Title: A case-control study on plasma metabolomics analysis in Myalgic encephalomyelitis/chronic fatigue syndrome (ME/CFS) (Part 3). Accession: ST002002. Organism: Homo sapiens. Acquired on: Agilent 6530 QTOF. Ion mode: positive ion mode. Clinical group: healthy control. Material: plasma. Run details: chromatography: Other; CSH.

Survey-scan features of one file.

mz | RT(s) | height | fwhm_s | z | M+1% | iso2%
1192.805 | 325 | 3.1e3 | 5 | - | - | -
239.154 | 325 | 3.1e3 | 4 | - | - | -
1606.177 | 325 | 1.1e4 | 4 | 1 | 98 | -
492.403 | 325 | 1.1e4 | 19 | - | - | -
1578.175 | 325 | 8.8e3 | 6 | 1 | 81 | -
755.604 | 325 | 4.9e3 | 3 | - | - | -
381.285 | 325 | 3.8e3 | 13 | - | - | -
1542.176 | 325 | 3.6e3 | 5 | 1 | 61 | -
479.391 | 326 | 1.3e4 | 26 | - | - | -
1644.188 | 326 | 1.2e4 | 5 | 1 | 101 | 63
188.056 | 326 | 7.8e3 | 30 | - | - | -
1618.172 | 326 | 7.5e3 | 5 | 1 | 99 | 73
275.276 | 326 | 4.1e3 | 31 | - | - | -
718.582 | 326 | 3.1e3 | 4 | - | - | -
214.089 | 326 | 2.7e3 | 3 | - | - | -
754.600 | 326 | 1.2e4 | 7 | 1 | 40 | -
1565.192 | 326 | 1.0e4 | 5 | 1 | 115 | -
1529.162 | 326 | 2.5e3 | 2 | - | - | -
1235.838 | 327 | 4.2e3 | 4 | 1 | 121 | -
165.113 | 327 | 3.4e3 | 20 | - | - | -
357.300 | 327 | 2.8e3 | 4 | - | - | -
1607.135 | 327 | 9.7e3 | 3 | 1 | 93 | 51
1278.908 | 327 | 8.7e3 | 4 | 1 | 80 | 41
1236.856 | 327 | 4.4e3 | 5 | 1 | 86 | -
239.148 | 327 | 4.3e3 | 11 | - | - | -
242.123 | 327 | 4.2e3 | 9 | - | - | -
1199.779 | 327 | 4.1e3 | 3 | 1 | 66 | -
1632.178 | 327 | 3.7e3 | 5 | 1 | 58 | -
1518.147 | 327 | 3.4e3 | 5 | - | - | -
480.399 | 327 | 3.2e3 | 9 | - | - | -
959.463 | 327 | 3.2e3 | 7 | - | - | -
633.526 | 327 | 3.0e3 | 7 | - | - | -
961.467 | 327 | 2.8e3 | 4 | - | - | -
1523.114 | 327 | 2.7e3 | 3 | - | - | -
1589.161 | 327 | 2.6e3 | 9 | - | - | -
1465.158 | 327 | 2.6e3 | 4 | 1 | 78 | -
1221.827 | 328 | 1.2e4 | 4 | 1 | 96 | 37
666.603 | 328 | 6.1e3 | 12 | 1 | 45 | 22
860.615 | 328 | 5.6e3 | 6 | 1 | 65 | -
236.167 | 328 | 5.6e3 | 25 | - | - | -
352.247 | 328 | 4.2e3 | 18 | - | - | -
228.106 | 328 | 4.2e3 | 8 | - | - | -
1250.875 | 328 | 3.9e3 | 2 | 1 | 87 | -
1561.131 | 328 | 3.8e3 | 4 | 1 | 105 | 63
413.265 | 328 | 3.8e3 | 11 | - | - | -
178.121 | 328 | 4.6e3 | 43 | - | - | -
1501.092 | 328 | 4.3e3 | 5 | - | - | -
703.581 | 328 | 3.0e3 | 5 | - | - | -
859.465 | 328 | 2.5e3 | 4 | - | - | -
756.558 | 329 | 1.1e4 | 5 | - | - | -
822.614 | 329 | 8.3e3 | 9 | - | - | -
1608.126 | 329 | 6.4e3 | 2 | - | - | -
576.533 | 329 | 4.4e3 | 5 | 1 | 45 | -
302.146 | 329 | 3.1e3 | 13 | - | - | -
823.607 | 329 | 2.7e3 | 11 | - | - | -
704.565 | 329 | 2.5e3 | 3 | - | - | -
368.424 | 329 | 2.5e3 | 14 | - | - | -
789.500 | 329 | 2.4e3 | 5 | - | - | -
852.667 | 329 | 1.3e4 | 4 | 1 | 51 | 19
1485.107 | 329 | 1.2e4 | 4 | 1 | 91 | 57
1525.077 | 329 | 1.1e4 | 4 | 1 | 51 | -
806.590 | 329 | 7.6e3 | 4 | 1 | 48 | -
1507.099 | 329 | 7.4e3 | 3 | 1 | 73 | 53
1547.081 | 329 | 4.3e3 | 4 | 1 | 66 | -
562.518 | 329 | 4.2e3 | 2 | - | - | -
464.371 | 329 | 3.9e3 | 6 | - | - | -
853.471 | 329 | 3.9e3 | 4 | - | - | -
824.626 | 329 | 3.4e3 | 4 | - | - | -
748.040 | 329 | 2.8e3 | 14 | - | - | -
592.954 | 329 | 2.8e3 | 8 | - | - | -
650.539 | 329 | 2.5e3 | 3 | - | - | -
392.287 | 330 | 9.6e3 | 66 | 1 | 21 | -
632.526 | 330 | 5.9e3 | 9 | - | - | -
885.455 | 330 | 5.0e3 | 3 | 1 | 46 | -
1468.119 | 330 | 4.6e3 | 3 | 1 | 97 | -
151.095 | 330 | 3.4e3 | 11 | - | - | -
464.378 | 330 | 3.1e3 | 9 | - | - | -
1557.111 | 330 | 4.2e3 | 2 | - | - | -
1491.170 | 330 | 3.7e3 | 4 | 1 | 85 | 96
548.924 | 330 | 3.5e3 | 29 | - | - | -
197.177 | 331 | 4.3e3 | 4 | - | - | -
1510.125 | 331 | 4.0e3 | 8 | - | - | -
862.633 | 331 | 3.8e3 | 11 | 1 | 69 | -
1530.166 | 331 | 1.1e4 | 5 | 1 | 95 | 90
1555.149 | 331 | 1.0e4 | 4 | 1 | 77 | -
1554.172 | 331 | 7.9e3 | 7 | - | - | -
1074.847 | 331 | 4.6e3 | 4 | 1 | 76 | -
381.282 | 331 | 3.0e3 | 5 | - | - | -
206.090 | 331 | 2.9e3 | 5 | - | - | -
1537.140 | 331 | 2.7e3 | 11 | - | - | -
1645.027 | 332 | 1.2e4 | 3 | 1 | 75 | 98
1517.186 | 332 | 1.2e4 | 4 | 1 | 112 | 81
700.528 | 332 | 9.6e3 | 5 | 1 | 49 | -
1528.154 | 332 | 9.2e3 | 4 | 1 | 69 | -
1558.165 | 332 | 8.5e3 | 5 | 1 | 91 | 50
300.147 | 332 | 7.2e3 | 31 | - | - | -
779.600 | 332 | 6.8e3 | 6 | - | - | -
1540.166 | 332 | 4.8e3 | 3 | 1 | 83 | -
566.940 | 332 | 4.7e3 | 12 | - | - | -
1510.111 | 332 | 4.2e3 | 7 | - | - | -
877.668 | 332 | 4.0e3 | 4 | 1 | 66 | -
1262.390 | 332 | 4.0e3 | 3 | 1 | 64 | 81
776.555 | 332 | 3.9e3 | 7 | 1 | 60 | -
1601.103 | 332 | 3.6e3 | 2 | - | - | -
898.487 | 332 | 3.1e3 | 5 | 1 | 80 | -
606.972 | 332 | 3.0e3 | 30 | - | - | -
151.099 | 332 | 2.8e3 | 13 | - | - | -
518.884 | 332 | 2.7e3 | 12 | - | - | -
1373.786 | 332 | 2.5e3 | 2 | - | - | -
915.682 | 332 | 2.5e3 | 3 | - | - | -
706.575 | 332 | 2.4e3 | 6 | - | - | -
1282.453 | 332 | 4.8e3 | 5 | 1 | 73 | -
877.679 | 332 | 4.0e3 | 6 | 1 | 70 | -
1532.636 | 332 | 3.2e3 | 3 | - | - | -
228.205 | 332 | 2.6e3 | 6 | - | - | -
1588.167 | 332 | 2.4e3 | 5 | - | - | -
756.584 | 333 | 8.3e3 | 4 | - | - | -
1162.350 | 333 | 5.3e3 | 4 | 2 | 154 | -
153.136 | 333 | 3.3e3 | 18 | - | - | -
1192.333 | 333 | 3.1e3 | 3 | - | - | -
1378.795 | 333 | 2.9e3 | 2 | - | - | -
930.604 | 333 | 1.0e4 | 5 | 1 | 60 | 22
828.611 | 333 | 8.0e3 | 6 | 1 | 66 | -
783.066 | 333 | 8.0e3 | 4 | - | - | -
1600.110 | 333 | 3.8e3 | 3 | - | - | -
1187.360 | 334 | 6.0e3 | 4 | 2 | 143 | -
1567.184 | 334 | 5.1e3 | 4 | 1 | 149 | -
1561.142 | 334 | 4.5e3 | 8 | 1 | 78 | -
1602.138 | 334 | 4.0e3 | 5 | - | - | -
772.070 | 334 | 3.7e3 | 3 | - | - | -
1567.651 | 334 | 3.3e3 | 2 | 2 | 231 | -
206.094 | 334 | 2.9e3 | 5 | - | - | -
1578.174 | 334 | 2.7e3 | 3 | - | - | -
590.873 | 334 | 2.6e3 | 3 | - | - | -
807.578 | 334 | 8.7e3 | 5 | - | - | -
726.544 | 334 | 6.6e3 | 10 | 1 | 54 | -
1582.187 | 334 | 6.2e3 | 14 | - | - | -
1552.137 | 334 | 5.1e3 | 4 | 1 | 77 | -
1581.660 | 334 | 3.3e3 | 3 | 1 | 85 | -
1569.177 | 335 | 6.5e3 | 13 | - | - | -
1592.651 | 335 | 2.7e3 | 3 | 1 | 140 | -
747.577 | 335 | 6.3e3 | 4 | - | - | -
1695.046 | 335 | 4.8e3 | 6 | 1 | 116 | -
1212.372 | 335 | 4.4e3 | 2 | 2 | 152 | -
1608.179 | 335 | 4.1e3 | 4 | 1 | 94 | 102
1550.175 | 335 | 3.2e3 | 8 | - | - | -
682.539 | 335 | 3.0e3 | 6 | - | - | -
1606.660 | 335 | 2.7e3 | 8 | 1 | 128 | 58
1603.145 | 336 | 4.8e3 | 4 | - | - | -
831.639 | 336 | 2.8e3 | 3 | - | - | -
1642.171 | 336 | 1.1e4 | 4 | 1 | 105 | 88
833.084 | 336 | 6.0e3 | 4 | - | - | -
1581.186 | 336 | 5.7e3 | 11 | - | - | -
206.090 | 336 | 3.9e3 | 18 | - | - | -
848.569 | 336 | 3.8e3 | 6 | - | - | -
654.606 | 336 | 3.4e3 | 5 | - | - | -
272.262 | 336 | 3.4e3 | 4 | - | - | -
1650.128 | 336 | 3.3e3 | 2 | 1 | 132 | -
1332.471 | 336 | 3.1e3 | 9 | 1 | 70 | -
790.563 | 337 | 1.2e4 | 5 | 1 | 57 | -
1684.160 | 337 | 1.2e4 | 4 | 1 | 98 | 59
533.907 | 337 | 3.7e3 | 20 | - | - | -
153.134 | 337 | 2.6e3 | 4 | - | - | -
239.148 | 337 | 2.5e3 | 5 | - | - | -
868.650 | 337 | 8.8e3 | 5 | 1 | 79 | 31
1237.878 | 337 | 4.4e3 | 3 | 1 | 55 | -
1604.182 | 337 | 4.4e3 | 11 | 1 | 84 | 93
854.620 | 337 | 2.9e3 | 7 | - | - | -
136.065 | 337 | 2.9e3 | 6 | - | - | -
1631.179 | 337 | 2.6e3 | 5 | 1 | 107 | -
773.585 | 337 | 2.5e3 | 4 | - | - | -
552.432 | 338 | 1.3e4 | 4 | 1 | 47 | -
890.541 | 338 | 1.1e4 | 5 | 1 | 63 | 59
858.597 | 338 | 7.9e3 | 6 | 1 | 66 | 26
188.054 | 338 | 5.7e3 | 6 | - | - | -
195.122 | 338 | 5.6e3 | 19 | - | - | -
350.256 | 338 | 4.4e3 | 16 | - | - | -
200.077 | 338 | 3.5e3 | 3 | - | - | -
381.289 | 338 | 2.8e3 | 2 | - | - | -
464.370 | 338 | 2.6e3 | 5 | - | - | -
538.518 | 338 | 7.5e3 | 4 | 1 | 37 | -
1314.403 | 338 | 3.9e3 | 3 | - | - | -
916.562 | 338 | 3.6e3 | 3 | 1 | 71 | -
352.246 | 338 | 3.1e3 | 5 | - | - | -
625.622 | 338 | 3.0e3 | 3 | - | - | -
205.188 | 338 | 2.7e3 | 3 | - | - | -
738.557 | 339 | 3.2e3 | 5 | - | - | -
520.506 | 339 | 3.0e3 | 4 | - | - | -
1312.413 | 339 | 3.0e3 | 5 | 1 | 83 | -
831.632 | 339 | 2.9e3 | 5 | - | - | -
748.034 | 339 | 2.7e3 | 6 | - | - | -
612.181 | 339 | 1.3e4 | 5 | 1 | 46 | 21
1660.160 | 339 | 8.0e3 | 5 | 1 | 110 | 71
821.611 | 339 | 4.4e3 | 9 | - | - | -
1610.143 | 339 | 4.3e3 | 5 | - | - | -
1002.282 | 339 | 4.0e3 | 2 | - | - | -
242.119 | 339 | 4.0e3 | 4 | - | - | -
821.082 | 339 | 3.9e3 | 5 | - | - | -
1556.193 | 339 | 3.5e3 | 4 | 1 | 103 | 95
1225.895 | 339 | 3.1e3 | 3 | - | - | -
